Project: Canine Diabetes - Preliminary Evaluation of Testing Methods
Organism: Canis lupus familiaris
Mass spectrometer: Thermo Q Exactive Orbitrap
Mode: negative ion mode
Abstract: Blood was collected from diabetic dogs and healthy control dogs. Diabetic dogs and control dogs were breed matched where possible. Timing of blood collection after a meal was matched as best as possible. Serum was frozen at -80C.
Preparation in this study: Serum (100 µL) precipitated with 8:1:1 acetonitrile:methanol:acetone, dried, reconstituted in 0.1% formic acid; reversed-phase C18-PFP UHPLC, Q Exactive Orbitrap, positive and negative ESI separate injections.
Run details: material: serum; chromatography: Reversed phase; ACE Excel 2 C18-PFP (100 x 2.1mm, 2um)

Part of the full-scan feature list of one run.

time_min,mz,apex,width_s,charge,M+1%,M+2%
11.43,391.993,1.4e5,2,-,-,-
11.43,98.996,7.7e4,2,-,-,-
11.44,315.181,1.5e5,2,-,-,-
11.44,92.007,2.5e5,315,-,-,-
11.45,339.112,4.4e5,2,1,16,31
11.45,142.066,3.8e5,2,1,11,-
11.45,186.056,3.2e5,2,1,13,-
11.45,349.140,2.5e5,2,1,20,-
11.45,363.091,1.6e5,2,1,21,-
11.45,449.065,1.1e5,2,-,-,-
11.45,401.107,1.1e5,4,-,-,-
11.45,100.004,1.1e5,30,-,-,-
11.46,361.094,4.8e5,2,-,-,-
11.46,433.093,3.5e5,2,1,23,-
11.46,439.110,3.2e5,2,1,21,-
11.46,120.057,8.7e4,18,-,-,-
11.46,163.063,8.6e4,5,-,-,-
11.46,130.066,7.4e4,2,-,-,-
11.46,399.122,1.6e5,2,-,-,-
11.46,88.988,1.4e5,2,-,-,-
11.46,501.081,9.2e4,2,1,14,-
11.46,388.113,8.9e4,2,-,-,-
11.48,119.947,1.5e5,64,-,-,-
11.50,248.980,1.4e5,3,-,-,-
11.50,335.223,8.0e4,2,1,23,-
11.51,243.160,3.3e5,2,1,14,-
11.54,242.943,3.8e5,68,-,-,-
11.54,310.931,8.8e4,65,-,-,-
11.55,331.249,8.2e4,3,1,20,-
11.56,513.245,1.1e5,2,1,29,6
11.56,166.924,1.0e5,58,-,-,-
11.56,258.916,8.5e4,99,-,-,-
11.56,201.150,7.5e4,3,1,18,-
11.57,92.025,2.3e5,67,-,-,-
11.58,197.963,1.1e5,62,-,-,-
11.62,180.103,5.8e5,2,1,12,-
11.64,251.092,7.8e4,2,-,-,-
11.66,113.989,1.8e5,420,-,-,-
11.66,253.144,1.5e5,2,1,16,-
11.66,365.210,1.3e5,4,1,20,-
11.66,397.220,3.2e5,4,1,20,4
11.66,136.052,9.1e4,10,-,-,-
11.66,255.160,8.6e4,3,1,17,-
11.70,331.249,1.0e5,2,1,21,-
11.70,584.357,1.7e5,4,1,30,-
11.75,93.007,9.3e4,32,-,-,-
11.75,445.296,9.1e4,2,1,29,-
11.76,88.988,9.1e4,3,-,-,-
11.77,311.186,1.8e5,3,1,20,-
11.78,255.066,7.8e4,3,1,21,-
11.81,325.202,1.2e5,2,1,21,-
11.81,93.007,8.9e4,7,-,-,-
11.84,187.134,1.4e5,9,1,12,-
11.86,207.139,1.6e5,2,1,12,-
11.86,311.223,1.5e5,2,1,21,-
11.87,201.991,1.7e5,3,1,8,30
11.89,331.249,1.3e5,2,1,20,-
11.90,307.155,9.8e4,2,1,18,-
11.92,93.007,8.1e4,2,-,-,-
11.95,257.176,1.7e5,2,1,14,-
11.95,314.161,1.8e5,2,1,17,-
11.95,240.088,9.2e4,2,1,15,-
12.01,309.171,4.3e5,2,1,19,-
12.02,93.007,9.2e4,25,-,-,-
12.07,279.160,7.5e4,2,1,18,-
12.07,90.933,7.3e4,4,-,-,-
12.08,500.278,1.2e5,4,1,27,-
12.08,313.238,8.6e4,2,1,21,-
12.10,177.092,8.7e4,2,1,11,-
12.10,236.142,7.7e4,3,1,18,-
12.11,361.163,4.0e5,2,1,21,3
12.11,236.106,1.6e5,2,1,15,-
12.11,221.154,1.4e5,2,1,15,-
12.11,329.152,1.3e5,2,1,17,38
12.11,220.146,7.5e4,2,-,-,-
12.12,395.244,8.7e4,2,1,26,-
12.12,273.207,7.9e4,2,1,18,-
12.16,90.933,8.2e4,7,-,-,-
12.17,377.158,7.8e4,3,1,26,-
12.19,207.139,2.8e5,3,1,16,-
12.19,180.973,4.0e5,99,-,-,-
12.19,104.954,2.6e5,90,-,-,-
12.19,248.960,2.6e5,91,-,-,-
12.19,136.895,1.3e5,64,-,-,-
12.19,180.900,1.1e5,92,1,9,-
12.19,170.944,9.0e4,80,-,-,-
12.19,238.932,8.9e4,64,-,-,-
12.19,92.928,8.9e4,89,-,-,-
12.19,316.948,8.2e4,87,-,-,-
12.20,243.196,7.6e4,2,1,18,-
12.25,129.976,2.7e5,63,-,-,-
12.26,313.238,1.3e5,3,1,25,-
12.29,146.966,1.6e5,63,-,-,-
12.33,435.296,3.1e5,2,1,23,5
12.33,425.268,8.9e4,2,1,27,35
12.34,277.069,1.4e5,2,1,14,-
12.38,512.299,1.2e5,3,1,28,-
12.42,378.241,1.8e5,2,1,21,-
12.42,277.181,9.2e4,2,1,18,-
12.42,309.171,2.4e5,5,1,16,-
12.43,313.238,1.4e5,2,1,19,-
12.48,271.191,1.1e5,2,1,18,-
12.49,90.933,9.2e4,30,-,-,-
12.51,309.171,3.9e5,3,1,18,-
12.51,315.254,7.5e4,2,1,19,-
12.53,283.191,7.8e4,2,1,20,-
12.53,785.474,2.6e5,2,1,47,42
12.53,437.240,1.4e5,4,1,22,-
12.54,488.238,9.5e4,5,1,26,-
12.55,586.315,1.2e5,3,1,34,-
12.56,92.025,1.3e5,3,-,-,-
12.56,524.278,1.1e5,3,1,29,10
12.57,191.108,4.6e5,3,1,14,-
12.58,92.025,1.5e5,2,-,-,-
12.60,307.116,1.0e5,2,1,17,-
12.60,500.278,1.0e5,4,1,35,-
12.61,435.250,1.8e5,2,1,25,-
12.64,92.025,1.4e5,7,-,-,-
12.64,538.315,2.3e5,3,1,29,-
12.65,300.067,7.9e4,3,-,-,-
12.65,562.315,2.5e5,3,1,30,-
12.66,146.966,1.5e5,24,-,-,-
12.66,398.936,2.4e5,6,1,8,-
12.68,586.315,2.7e5,3,1,30,-
12.69,112.999,1.6e5,23,-,-,-
12.70,315.254,3.9e5,2,1,17,-
12.71,412.966,5.0e5,7,-,-,-
12.71,368.976,2.5e5,7,-,-,-
12.71,556.325,7.4e4,3,1,31,-
12.71,450.262,8.6e4,2,1,25,-
12.71,563.318,7.4e4,3,-,-,-
12.73,239.129,1.4e5,3,1,16,-
12.73,90.933,9.4e4,8,-,-,-
12.74,92.025,1.2e5,2,-,-,-
12.75,588.330,1.8e5,4,-,-,-
12.75,500.278,7.9e4,3,1,32,-
12.76,361.163,6.3e5,2,1,19,3
12.77,393.101,1.6e5,2,1,34,-
12.77,329.152,1.3e5,2,1,19,28
12.77,351.134,8.1e4,2,1,21,33
12.79,313.078,3.4e5,3,1,26,15
12.80,606.302,1.2e5,3,1,29,-
12.80,528.285,7.5e4,3,1,27,34
12.82,92.025,1.5e5,5,-,-,-
12.82,107.036,1.8e5,6,-,-,-
12.83,347.184,1.6e5,2,1,21,-
12.86,92.025,1.3e5,4,-,-,-
12.89,544.267,9.5e4,5,1,32,-
12.89,90.933,8.8e4,16,-,-,-
12.89,249.149,9.5e4,2,1,15,-
12.91,568.265,1.0e5,2,1,30,-
12.91,279.196,8.3e4,2,1,19,-
12.93,524.278,2.2e5,2,1,32,6
12.93,99.925,2.2e5,32,-,-,-
12.93,263.165,1.1e5,3,1,22,-
12.94,249.113,1.5e5,2,1,14,-
12.95,383.241,2.9e5,2,1,24,5
12.95,351.231,1.4e5,2,1,19,29
12.95,285.207,1.6e5,2,1,18,-
12.95,118.924,9.3e4,39,-,-,-
12.97,554.302,3.0e5,3,1,28,36
12.97,632.318,4.2e5,3,1,33,7
12.97,636.261,1.8e5,3,1,40,14
12.98,591.339,7.6e4,2,-,-,-
12.99,163.897,5.8e5,66,-,-,-
12.99,295.155,3.1e5,2,1,16,-
12.99,656.318,3.3e5,3,1,37,8
12.99,165.894,2.1e5,65,-,-,-
12.99,660.261,1.4e5,3,1,50,14
12.99,309.207,7.8e4,3,1,22,-
13.00,578.302,2.2e5,3,-,-,-
13.00,612.330,1.5e5,2,1,39,12
13.00,580.299,7.8e4,3,-,-,-
13.00,153.869,1.1e5,36,-,-,-
13.01,155.866,7.3e4,33,-,-,-
13.04,544.265,2.6e5,2,1,27,7
13.04,524.278,1.3e5,2,1,28,-
13.04,576.203,1.2e5,2,1,38,16
13.04,159.939,8.2e4,22,-,-,-
13.05,568.265,1.1e5,2,1,29,-
13.05,526.315,3.6e5,3,1,30,8
13.05,112.999,1.6e5,15,-,-,-
13.05,194.906,1.1e5,7,-,-,-
13.06,146.966,1.2e5,6,-,-,-
13.06,119.947,9.6e4,6,-,-,-
13.07,160.935,3.1e5,27,-,-,-
13.07,333.207,7.3e4,2,1,27,-
13.07,255.160,1.0e5,2,1,21,-
13.07,174.887,8.0e4,7,-,-,-
13.09,313.238,8.4e4,3,1,20,-
13.10,119.907,4.1e5,70,-,-,-
13.10,265.148,4.0e5,9,-,-,-
13.10,121.905,1.4e5,47,-,-,-
13.10,89.024,1.2e5,4,-,-,-
13.11,612.330,2.1e5,3,1,36,8
13.11,660.261,2.0e5,3,1,39,-
13.11,130.936,8.9e4,5,-,-,-
13.12,656.318,3.5e5,3,1,30,8
13.12,578.302,2.4e5,3,1,35,40
13.12,174.926,1.1e5,7,-,-,-
13.12,147.927,1.0e5,11,-,-,-
13.12,636.261,4.6e5,4,-,-,-
13.12,504.304,2.3e5,3,1,30,9
13.12,130.041,1.4e5,2,-,-,-
13.12,136.052,1.1e5,2,-,-,-
13.12,122.036,1.0e5,1,-,-,-
13.12,163.062,9.8e4,1,-,-,-
13.12,196.025,9.2e4,5,-,-,-
13.12,134.036,8.5e4,1,-,-,-
13.12,124.052,7.6e4,4,-,-,-
13.12,148.052,7.4e4,1,-,-,-
13.13,554.302,5.8e5,4,1,35,38
13.13,528.302,1.2e5,3,-,-,-
13.13,712.262,8.1e4,4,-,-,-
13.13,526.293,2.8e5,2,1,31,-
13.13,93.007,9.4e4,48,-,-,-
13.13,361.163,7.9e4,2,-,-,-
13.14,637.263,2.0e5,4,-,-,-
13.14,700.305,1.0e5,4,-,-,-
13.14,622.289,7.6e4,4,1,31,35
13.14,297.153,1.6e5,26,-,-,-
13.15,279.196,3.3e5,2,1,20,-
13.18,118.927,3.7e5,24,-,-,-
13.18,224.093,2.7e5,3,1,13,-
13.18,295.228,2.1e5,3,1,23,-
13.19,266.103,1.0e5,2,1,13,-
13.19,98.939,1.0e5,28,-,-,-
13.21,614.346,3.7e5,3,1,36,-
13.21,89.024,1.2e5,87,-,-,-
13.22,119.947,9.5e4,22,-,-,-
13.23,277.181,2.4e5,2,1,19,-
13.23,146.966,1.1e5,21,-,-,-
13.25,452.278,2.3e5,2,1,23,7
13.26,526.293,1.4e5,2,1,35,11
13.26,552.330,8.1e4,4,1,40,-
13.26,313.238,1.1e5,3,1,19,-
13.27,271.228,2.5e5,2,1,19,-
13.28,90.933,9.5e4,19,-,-,-
13.28,96.969,1.4e5,5,-,-,-
13.29,98.939,1.1e5,2,-,-,-
13.30,99.925,2.5e5,22,-,-,-
13.30,104.954,1.4e5,24,-,-,-
13.30,362.875,8.1e4,131,-,-,-
13.31,231.931,3.9e5,128,1,14,-
13.31,187.942,1.0e5,90,-,-,-
13.33,590.346,3.0e5,3,1,36,7
13.33,145.942,1.3e5,179,-,-,-
13.33,614.346,6.4e5,3,1,39,10
13.33,260.916,1.7e5,24,-,-,-
13.35,98.939,1.1e5,3,-,-,-
13.37,526.294,1.0e5,2,1,27,-
13.37,608.318,2.7e5,3,1,32,8
13.37,530.302,1.9e5,3,1,27,33
13.37,612.261,2.2e5,3,1,39,11
13.38,502.294,8.8e4,3,1,29,-
13.40,311.223,2.2e5,2,1,22,-
13.41,269.131,1.4e5,46,-,-,-
13.41,99.925,2.4e5,6,-,-,-
13.44,520.265,9.3e4,3,1,25,-
13.45,112.999,1.5e5,20,-,-,-
13.46,614.346,8.9e4,3,1,30,-
13.46,478.294,2.7e5,2,1,28,7
13.48,309.174,1.2e5,8,-,-,-
13.49,189.931,1.9e5,180,-,-,-
13.49,212.911,7.8e4,19,-,-,-
13.49,116.962,7.3e4,15,-,-,-
13.50,256.846,1.2e5,19,-,-,-
13.50,174.887,1.2e5,23,-,-,-
13.50,87.008,1.5e5,81,-,-,-
13.50,153.868,1.1e5,24,-,-,-
13.51,92.025,1.5e5,37,-,-,-
13.51,295.228,1.1e5,2,1,15,-
13.53,99.925,2.5e5,5,-,-,-
13.54,345.132,9.8e4,2,1,21,-
13.54,130.936,7.3e4,6,-,-,-
13.54,614.265,1.2e5,4,1,26,-
13.54,680.248,1.1e5,5,-,-,-
13.54,676.306,1.1e5,5,-,-,-
13.55,480.305,3.1e5,3,1,26,-
13.55,688.261,1.4e5,4,-,-,-
13.56,609.321,2.8e5,4,-,-,-
13.56,532.299,2.8e5,4,-,-,-
13.56,531.305,2.2e5,4,-,-,-
13.57,93.007,9.4e4,85,-,-,-
13.57,107.044,7.7e4,3,-,-,-
13.57,614.346,1.1e5,3,1,34,-
13.57,598.290,8.5e4,5,-,-,-
13.57,163.062,8.4e4,3,-,-,-
13.59,528.309,4.5e5,2,1,31,-
13.59,634.333,9.8e4,3,1,28,-
13.59,638.277,9.0e4,3,1,40,-
13.63,546.281,8.2e4,3,-,-,-
13.63,578.219,7.8e4,3,1,41,-
13.64,96.969,1.1e5,48,-,-,-
13.65,116.962,8.4e4,6,-,-,-
13.65,107.044,7.8e4,7,-,-,-
13.65,119.947,7.3e4,8,-,-,-
13.66,146.966,8.3e4,8,-,-,-
13.69,590.346,7.5e4,3,1,38,-
13.69,297.243,5.4e5,2,1,23,-
13.69,616.362,3.6e5,3,1,37,8
13.70,311.168,3.9e5,28,-,-,-
13.71,112.999,1.4e5,8,-,-,-
13.72,528.309,1.9e5,2,1,33,-
13.73,312.172,8.0e4,28,-,-,-
13.74,634.333,4.6e5,4,1,35,-
13.74,706.264,7.8e4,4,1,54,20
13.75,638.276,5.7e5,4,1,44,14
13.75,556.317,3.8e5,4,1,29,32
13.75,506.319,1.2e5,3,1,21,-
13.77,98.939,1.6e5,29,-,-,-
13.78,99.925,2.7e5,15,-,-,-
13.78,112.999,1.3e5,5,-,-,-
13.79,526.351,2.0e5,4,1,30,-
13.81,92.007,2.1e5,184,-,-,-
13.82,616.362,6.4e5,3,1,37,9
13.82,92.025,2.0e5,20,-,-,-
13.83,99.925,2.8e5,3,-,-,-
13.86,98.939,1.6e5,3,-,-,-
13.88,112.999,1.2e5,1,-,-,-
13.89,165.041,5.7e5,3,-,-,-
13.89,297.243,7.8e4,2,-,-,-
13.91,554.346,2.0e5,4,1,32,-
13.91,117.060,8.3e4,2,-,-,-
13.91,116.795,8.0e4,3,-,-,-
13.92,498.930,9.9e4,7,1,8,-
13.93,92.025,2.0e5,14,-,-,-
13.93,98.939,1.7e5,7,-,-,-
13.95,99.925,2.9e5,7,-,-,-
13.95,466.293,8.2e4,3,1,28,-
13.96,552.367,1.9e5,4,1,32,-
13.99,116.897,9.6e4,2,-,-,-
13.99,182.900,7.7e4,62,-,-,-
14.00,592.362,1.5e5,3,1,33,-
14.00,112.999,1.1e5,2,-,-,-
14.05,146.966,8.3e4,44,-,-,-
14.06,99.925,2.9e5,7,-,-,-
14.07,260.916,1.6e5,63,-,-,-
14.08,626.276,7.4e4,4,-,-,-
14.08,99.925,2.9e5,2,-,-,-
14.08,554.346,6.4e5,4,1,31,8
14.10,117.060,1.0e5,2,-,-,-
14.10,116.795,8.6e4,2,-,-,-
14.10,98.939,1.7e5,7,-,-,-
14.10,116.963,1.1e5,14,-,-,-
14.11,99.925,3.0e5,1,-,-,-
14.12,247.170,9.3e4,2,-,-,-
14.13,299.259,1.2e5,2,1,20,-
14.14,112.999,1.3e5,10,-,-,-
14.15,361.205,1.4e5,2,1,25,-
14.15,120.996,8.6e4,3,-,-,-
14.16,212.911,1.3e5,52,-,-,-
14.17,116.895,1.2e5,27,-,-,-
14.17,747.565,9.5e4,63,-,-,-
14.18,99.925,3.0e5,5,-,-,-
14.18,271.228,7.9e4,2,1,24,-
14.19,116.962,1.2e5,29,-,-,-
14.21,145.052,1.7e5,1,-,-,-
14.21,107.044,1.2e5,4,-,-,-
14.21,122.036,1.1e5,2,-,-,-
14.21,163.062,9.5e4,5,-,-,-
14.21,133.052,9.2e4,1,-,-,-
14.22,116.895,1.2e5,4,-,-,-
14.24,98.939,2.0e5,5,-,-,-
14.25,299.259,2.8e5,2,1,19,-
14.25,116.962,1.2e5,3,1,14,-
14.26,745.550,1.3e5,40,-,-,-
14.27,155.866,1.1e5,53,-,-,-
14.28,480.309,2.3e5,3,1,32,-
14.28,293.179,1.7e5,11,-,-,-
14.28,131.036,1.3e5,2,-,-,-
14.28,107.025,7.5e4,1,-,-,-
14.29,99.925,3.1e5,8,-,-,-
14.29,98.939,1.9e5,5,-,-,-
14.29,199.851,1.1e5,51,-,-,-
14.29,116.960,1.0e5,4,-,-,-
14.30,325.184,3.2e5,32,-,-,-
14.33,117.061,9.0e4,3,-,-,-
14.34,299.259,2.6e5,2,1,23,-
14.36,99.925,3.1e5,3,-,-,-
14.36,107.044,1.1e5,9,-,-,-
14.37,163.062,7.5e4,6,-,-,-
14.37,174.887,1.5e5,52,-,-,-
14.39,117.061,9.4e4,2,1,7,-
14.39,167.837,9.2e4,41,-,-,-
14.44,636.349,1.3e5,4,-,-,-
14.44,558.333,8.5e4,4,1,32,33
14.44,640.292,2.1e5,4,1,40,14
14.48,548.297,8.7e4,3,1,34,-
14.48,580.235,1.5e5,3,1,43,16
14.51,116.798,7.4e4,4,-,-,-
14.52,116.895,1.4e5,16,-,-,-
14.54,153.868,1.5e5,61,-,-,-
14.54,117.061,7.7e4,2,-,-,-
14.55,116.795,7.4e4,3,-,-,-
14.55,851.563,7.4e4,99,-,-,-
14.56,169.834,1.3e5,43,-,-,-
14.56,99.925,3.0e5,2,-,-,-
14.57,299.259,6.4e5,2,1,19,3
14.58,99.925,3.0e5,1,-,-,-
